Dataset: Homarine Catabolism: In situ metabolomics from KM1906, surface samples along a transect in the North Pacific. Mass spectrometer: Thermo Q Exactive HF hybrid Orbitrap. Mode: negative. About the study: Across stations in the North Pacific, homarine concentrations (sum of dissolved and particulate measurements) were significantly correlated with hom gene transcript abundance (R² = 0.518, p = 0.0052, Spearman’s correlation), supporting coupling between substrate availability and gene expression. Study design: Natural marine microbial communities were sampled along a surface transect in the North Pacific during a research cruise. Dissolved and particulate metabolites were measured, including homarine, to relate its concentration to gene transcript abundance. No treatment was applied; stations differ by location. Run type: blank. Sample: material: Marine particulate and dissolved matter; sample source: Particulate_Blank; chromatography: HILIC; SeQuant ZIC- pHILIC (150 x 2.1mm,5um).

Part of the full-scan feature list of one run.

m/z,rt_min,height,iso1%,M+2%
96.976,1.31,5.6e5,-,-
95.979,1.32,8.3e5,-,-
83.024,1.39,5.6e5,-,-
106.040,1.40,1.6e6,4,-
214.080,1.40,5.7e5,-,-
298.943,1.42,1.4e6,-,-
96.976,1.46,5.5e5,-,-
144.964,1.48,2.0e6,-,-
106.040,1.49,1.1e6,-,-
135.944,1.54,2.2e6,-,-
87.044,1.57,5.2e5,-,-
162.982,1.57,4.7e5,-,-
171.138,1.58,1.0e6,15,-
95.979,1.58,9.0e5,-,-
209.095,1.62,6.4e5,-,-
205.159,1.62,6.0e5,-,-
157.123,1.63,3.6e6,8,-
173.118,1.65,4.0e5,-,-
96.976,1.68,5.9e5,-,-
214.080,1.68,5.0e5,-,-
143.107,1.73,1.5e6,10,-
96.976,1.78,5.8e5,-,-
61.987,1.81,3.5e6,-,-
158.911,1.82,7.3e5,-,-
160.911,1.82,7.0e5,-,-
83.024,1.82,4.6e5,-,-
176.843,1.82,4.3e5,-,-
242.176,1.86,8.6e5,18,-
129.091,1.86,7.3e5,-,-
185.027,1.86,5.5e5,13,-
207.012,1.87,2.8e6,10,-
95.979,1.90,8.7e5,-,-
171.102,1.92,5.9e5,14,-
106.040,1.95,1.3e6,-,-
199.007,2.00,7.1e5,12,-
95.979,2.03,8.8e5,-,-
115.075,2.06,2.7e6,5,-
98.948,2.06,4.7e5,-,-
171.011,2.09,9.1e5,8,-
131.070,2.18,4.2e5,-,-
95.979,2.20,8.9e5,-,-
61.987,2.21,3.4e6,-,-
106.040,2.21,1.5e6,-,-
96.976,2.21,6.2e5,-,-
83.024,2.21,5.8e5,-,-
107.035,2.21,4.3e5,-,-
91.021,2.26,4.1e6,-,-
169.008,2.26,5.7e5,-,-
74.990,2.26,4.4e5,-,-
167.087,2.26,4.0e5,-,-
237.124,2.29,8.3e5,17,-
101.060,2.31,2.7e6,-,-
159.102,2.31,4.1e5,-,-
209.045,2.32,2.4e6,10,-
357.062,2.32,9.1e5,22,-
121.028,2.32,6.0e5,-,-
178.026,2.32,4.8e5,-,-
166.054,2.35,1.7e6,-,-
80.964,2.35,6.8e5,-,-
74.993,2.35,5.2e5,-,-
61.987,2.37,3.2e6,-,-
87.044,2.37,5.8e5,-,-
172.957,2.38,1.9e6,-,-
95.979,2.43,8.3e5,-,-
154.946,2.43,8.3e5,-,-
80.964,2.45,6.8e5,-,-
96.976,2.45,5.5e5,-,-
61.987,2.48,3.5e6,-,-
73.028,2.51,4.6e5,-,-
61.987,2.54,3.4e6,-,-
74.993,2.54,4.6e5,-,-
106.040,2.57,2.1e6,4,-
107.035,2.57,4.8e5,-,-
109.040,2.57,4.4e5,-,-
83.024,2.59,8.7e5,-,-
124.990,2.60,1.7e6,-,-
96.959,2.60,1.3e6,-,-
61.987,2.70,3.2e6,-,-
214.081,2.73,3.9e5,-,-
96.976,2.76,6.4e5,-,-
106.040,2.83,2.0e6,-,-
157.122,2.88,4.4e5,-,-
61.987,2.93,3.2e6,-,-
80.964,2.96,8.3e5,-,-
214.080,2.96,5.1e5,12,-
133.991,2.99,7.2e5,-,-
129.060,3.00,5.3e6,-,-
95.979,3.00,8.6e5,-,-
61.987,3.03,3.4e6,-,-
96.976,3.03,6.1e5,-,-
83.024,3.03,4.2e5,-,-
133.991,3.09,8.1e5,-,-
61.987,3.14,3.4e6,-,-
283.264,3.16,1.9e6,24,-
96.976,3.16,6.2e5,-,-
95.979,3.22,8.8e5,-,-
83.024,3.23,6.5e5,-,-
61.987,3.25,3.2e6,-,-
106.040,3.25,1.6e6,-,-
96.976,3.31,6.3e5,-,-
95.979,3.33,9.5e5,-,-
214.081,3.42,4.2e5,-,-
61.017,3.46,4.1e5,-,-
95.979,3.48,8.5e5,-,-
85.028,3.49,4.6e5,-,-
61.987,3.53,3.2e6,-,-
106.040,3.54,4.7e6,-,-
83.024,3.54,9.0e5,-,-
107.035,3.54,8.3e5,-,-
109.040,3.54,7.9e5,-,-
82.040,3.54,5.9e5,-,-
132.056,3.54,4.5e5,-,-
92.024,3.54,4.2e5,-,-
91.029,3.54,4.1e5,-,-
65.013,3.54,3.8e5,-,-
96.976,3.56,5.6e5,-,-
96.959,3.60,6.8e5,-,-
110.975,3.62,6.6e5,-,-
106.040,3.63,1.5e6,-,-
95.979,3.66,8.1e5,-,-
137.940,3.68,8.6e5,-,-
82.953,3.68,5.0e5,-,-
186.006,3.69,4.9e5,-,-
96.976,3.73,6.0e5,-,-
61.987,3.74,3.3e6,-,-
106.040,3.76,1.1e6,-,-
95.979,3.76,9.0e5,-,-
80.964,3.76,8.0e5,-,-
96.976,3.83,5.5e5,-,-
61.987,3.85,3.2e6,-,-
96.976,3.91,6.6e5,-,-
194.076,3.92,7.5e5,-,-
61.987,3.94,3.3e6,-,-
95.979,3.94,9.1e5,-,-
96.976,3.96,5.8e5,-,-
83.024,4.00,6.9e5,-,-
106.040,4.02,1.5e6,-,-
96.976,4.22,5.6e5,-,-
95.979,4.23,8.1e5,-,-
95.979,4.36,8.5e5,-,-
80.964,4.36,8.0e5,-,-
96.976,4.37,5.9e5,-,-
62.984,4.39,1.3e6,-,-
126.904,4.43,1.0e6,-,-
96.976,4.49,5.8e5,-,-
248.973,4.53,1.9e7,-,-
137.940,4.53,8.5e5,-,-
83.024,4.53,6.5e5,-,-
256.236,4.56,4.2e5,-,-
146.965,4.57,4.9e5,-,-
61.987,4.59,2.5e7,-,-
209.949,4.59,1.1e6,-,-
62.984,4.60,3.5e6,-,-
96.976,4.65,6.3e5,-,-
95.979,4.74,9.5e5,-,-
235.953,4.77,6.2e5,-,-
93.000,4.82,4.7e5,-,-
249.977,4.82,4.4e5,-,-
106.040,4.91,1.7e6,-,-
179.087,4.99,1.4e6,-,-
61.987,5.03,6.1e6,-,-
214.080,5.05,5.3e5,12,-
96.976,5.06,6.2e5,-,-
106.040,5.09,2.0e6,-,-
83.024,5.09,9.0e5,-,-
109.040,5.09,4.3e5,-,-
214.081,5.19,5.1e5,-,-
214.081,5.33,4.9e5,9,-
255.233,5.34,2.1e6,-,-
106.040,5.34,2.0e6,-,-
107.035,5.34,4.3e5,-,-
96.976,5.36,6.1e5,-,-
89.023,5.42,6.6e5,-,-
214.080,5.42,4.3e5,-,-
106.040,5.51,1.3e6,-,-
89.023,5.52,7.0e5,-,-
96.976,5.54,5.5e5,-,-
96.976,5.63,6.3e5,-,-
95.979,5.64,8.7e5,-,-
139.058,5.64,6.8e5,12,-
139.058,5.73,6.6e5,-,-
96.976,5.75,6.1e5,-,-
95.979,5.76,9.3e5,-,-
89.023,5.76,9.0e5,-,-
106.040,5.85,9.0e5,-,-
95.979,5.90,9.3e5,-,-
96.976,5.98,6.5e5,-,-
89.023,6.02,7.6e5,-,-
137.940,6.12,7.1e5,-,-
95.979,6.15,8.8e5,-,-
89.023,6.21,8.0e5,-,-
106.040,6.22,2.4e6,4,-
83.024,6.22,9.3e5,-,-
107.035,6.22,5.2e5,-,-
109.040,6.22,4.5e5,-,-
96.976,6.29,6.2e5,-,-
96.976,6.44,6.7e5,-,-
61.987,6.46,3.1e6,-,-
95.979,6.46,9.4e5,-,-
80.964,6.46,7.2e5,-,-
214.080,6.46,5.4e5,9,-
210.059,6.46,4.0e5,-,-
95.979,6.52,8.4e5,-,-
106.040,6.59,7.3e5,-,-
96.959,6.64,1.7e6,-,-
61.987,6.65,3.5e6,-,-
95.979,6.72,1.0e6,-,-
126.997,6.76,8.7e5,-,-
76.969,6.78,3.0e6,-,-
96.976,6.78,6.9e5,-,-
116.927,6.78,4.9e5,-,-
95.979,6.81,9.8e5,-,-
61.987,6.95,3.2e6,-,-
126.997,6.98,1.4e6,-,-
96.976,6.98,7.1e5,-,-
128.034,7.01,7.8e5,9,-
74.993,7.01,7.6e5,-,-
83.024,7.01,7.3e5,-,-
109.040,7.01,4.2e5,-,-
106.040,7.02,1.3e6,6,-
126.997,7.02,1.3e6,-,-
74.993,7.07,7.5e5,-,-
126.997,7.19,1.3e6,-,-
95.979,7.19,1.0e6,-,-
61.987,7.20,3.4e6,-,-
61.987,7.27,3.1e6,-,-
95.979,7.27,9.5e5,-,-
96.976,7.28,7.4e5,-,-
194.905,7.28,5.2e5,-,-
172.957,7.30,3.6e6,-,-
173.957,7.31,4.2e5,-,-
214.081,7.31,4.1e5,-,-
106.040,7.33,1.8e6,-,-
83.024,7.33,6.1e5,-,-
107.035,7.33,4.4e5,-,-
232.924,7.34,5.5e5,-,-
116.927,7.34,5.4e5,-,-
109.040,7.34,4.2e5,-,-
154.946,7.36,1.5e6,-,-
94.979,7.42,2.1e7,-,-
74.993,7.43,1.2e6,-,-
95.979,7.47,9.9e5,-,-
214.080,7.47,4.8e5,-,-
140.918,7.50,8.6e5,-,-
95.979,7.54,9.5e5,-,-
74.993,7.55,1.2e6,-,-
96.976,7.55,6.7e5,-,-
61.017,7.63,5.8e5,-,-
106.040,7.68,2.0e6,-,-
109.040,7.68,4.8e5,-,-
107.035,7.68,4.0e5,-,-
96.959,7.77,5.3e5,-,-
61.987,7.81,1.2e6,-,-
106.040,7.84,1.6e6,-,-
95.979,7.87,9.6e5,-,-
61.996,7.92,7.4e5,-,-
61.987,8.00,1.3e6,-,-
62.996,8.01,5.9e6,-,-
214.081,8.01,4.1e5,-,-
80.916,8.03,7.4e7,-,-
78.918,8.03,6.4e7,-,-
142.916,8.03,5.2e6,-,-
140.918,8.03,5.1e6,-,-
74.993,8.03,1.5e6,-,-
180.841,8.03,8.5e5,-,-
96.976,8.03,7.0e5,-,-
260.741,8.06,2.1e6,-,-
266.734,8.07,2.8e6,-,-
302.682,8.07,4.4e5,-,-
262.739,8.09,6.4e6,14,109
214.080,8.12,5.1e5,-,-
304.680,8.14,5.5e5,-,-
95.979,8.18,1.0e6,-,-
178.843,8.18,8.0e5,-,-
96.976,8.18,6.9e5,-,-
214.080,8.18,4.6e5,-,-
61.995,8.20,7.6e6,-,-
106.040,8.20,2.5e6,-,-
83.024,8.20,9.3e5,-,-
109.040,8.20,6.1e5,-,-
107.035,8.20,5.6e5,-,-
61.987,8.24,1.2e6,-,-
306.678,8.27,4.0e5,-,-
74.993,8.29,1.4e6,-,-
74.993,8.41,1.6e6,-,-
214.080,8.41,4.3e5,-,-
106.040,8.42,2.8e6,-,-
83.024,8.42,8.2e5,-,-
107.035,8.42,7.4e5,-,-
109.040,8.42,6.7e5,-,-
132.056,8.42,4.5e5,-,-
91.029,8.42,3.9e5,-,-
153.039,8.47,1.6e6,6,-
61.987,8.47,1.3e6,-,-
253.883,8.47,3.9e5,-,-
330.862,8.49,1.1e6,20,108
252.884,8.52,3.4e6,-,-
95.979,8.52,8.7e5,-,-
254.882,8.55,3.6e6,-,-
134.894,8.59,5.6e5,-,-
180.826,8.62,9.2e5,-,-
134.894,8.71,1.1e6,-,-
107.035,8.71,5.1e5,-,-
218.896,8.71,4.7e5,-,-
132.056,8.71,4.7e5,-,-
182.824,8.74,1.6e6,-,-
184.822,8.74,8.3e5,-,-
74.993,8.76,1.2e6,-,-
61.987,8.77,1.3e6,-,-
98.966,8.77,6.4e5,-,-
160.842,8.79,6.1e5,-,-
106.040,8.82,2.1e6,6,-
109.040,8.82,4.4e5,-,-
134.894,8.84,1.4e6,-,-
83.024,8.84,5.8e5,-,-
131.889,8.87,6.4e5,-,-
218.789,8.88,2.1e6,13,78
222.784,8.88,5.0e5,-,-
61.987,8.90,1.2e6,-,-
216.791,8.90,9.8e5,13,-
136.891,8.90,4.6e5,-,-
172.841,8.91,2.5e6,-,-
155.910,8.91,2.0e6,-,-
157.907,8.91,1.6e6,-,-
176.836,8.93,2.2e6,-,-
98.966,8.94,9.7e5,-,-
95.979,8.96,6.0e5,-,-
174.838,8.97,3.9e6,11,-
230.904,8.97,5.9e5,-,-
374.869,8.97,4.9e5,-,-
376.866,8.99,5.5e5,-,-
159.905,8.99,4.3e5,-,-
74.993,9.00,8.8e5,-,-
92.927,9.00,7.7e5,-,-
178.833,9.00,5.0e5,-,-
110.925,9.02,7.0e5,-,-
129.892,9.05,1.1e6,-,-
132.056,9.05,4.2e5,-,-
61.987,9.07,1.3e6,-,-
288.909,9.07,5.1e5,-,-
210.931,9.08,1.7e6,-,-
106.040,9.11,2.8e6,6,-
83.024,9.11,6.7e5,-,-
138.874,9.11,4.1e5,-,-
109.040,9.11,4.0e5,-,-
208.934,9.13,4.2e6,-,-
92.959,9.13,5.3e5,-,-
129.892,9.14,1.4e6,-,-
95.979,9.14,5.1e5,-,-
209.934,9.14,4.4e5,22,-
132.056,9.16,3.9e5,-,-
286.912,9.20,1.1e6,-,-
94.924,9.23,7.9e5,-,-
232.924,9.23,6.4e5,-,-
61.987,9.25,1.3e6,-,-
172.957,9.31,4.4e5,-,-
312.909,9.32,1.3e6,28,42
61.987,9.34,1.2e6,-,-
155.910,9.34,1.1e6,-,-
94.924,9.34,9.1e5,-,-
70.945,9.40,4.0e5,-,-
331.919,9.43,4.9e5,-,-
246.057,9.43,4.5e5,-,-
94.924,9.46,1.1e6,-,-
96.959,9.46,8.0e5,-,-
61.987,9.51,1.3e6,-,-
330.919,9.57,1.9e6,-,-
61.987,9.61,1.2e6,-,-
329.923,9.61,5.1e5,-,-
76.969,9.63,8.1e5,-,-
61.987,9.66,1.2e6,-,-
332.916,9.66,8.7e5,18,-
258.921,9.67,8.6e5,-,-
70.945,9.70,8.1e5,-,-
133.886,9.70,7.1e5,-,-
61.987,9.88,1.2e6,-,-
198.954,9.96,7.8e5,-,-
87.971,9.98,4.2e5,-,-
92.927,9.99,1.8e6,-,-
94.924,9.99,1.2e6,-,-
61.987,10.14,1.3e6,-,-
134.894,10.16,5.2e5,-,-
87.971,10.19,5.6e5,-,-
134.894,10.20,4.8e5,-,-
87.971,10.31,6.6e5,-,-
106.040,10.34,9.9e5,-,-
125.945,10.66,4.1e5,-,-
74.939,10.69,5.2e5,-,-
61.995,10.70,4.8e5,-,-
89.968,10.78,1.1e6,-,-
197.973,10.78,7.8e5,-,-
329.483,10.85,4.2e5,-,-
70.945,10.87,3.7e6,-,-
72.942,10.87,3.0e6,-,-
142.972,10.87,2.1e6,-,-
140.975,10.87,2.0e6,-,-
87.971,10.87,1.6e6,-,-
195.976,10.87,1.6e6,-,-
193.979,10.87,1.1e6,-,-
144.969,10.87,6.4e5,-,-
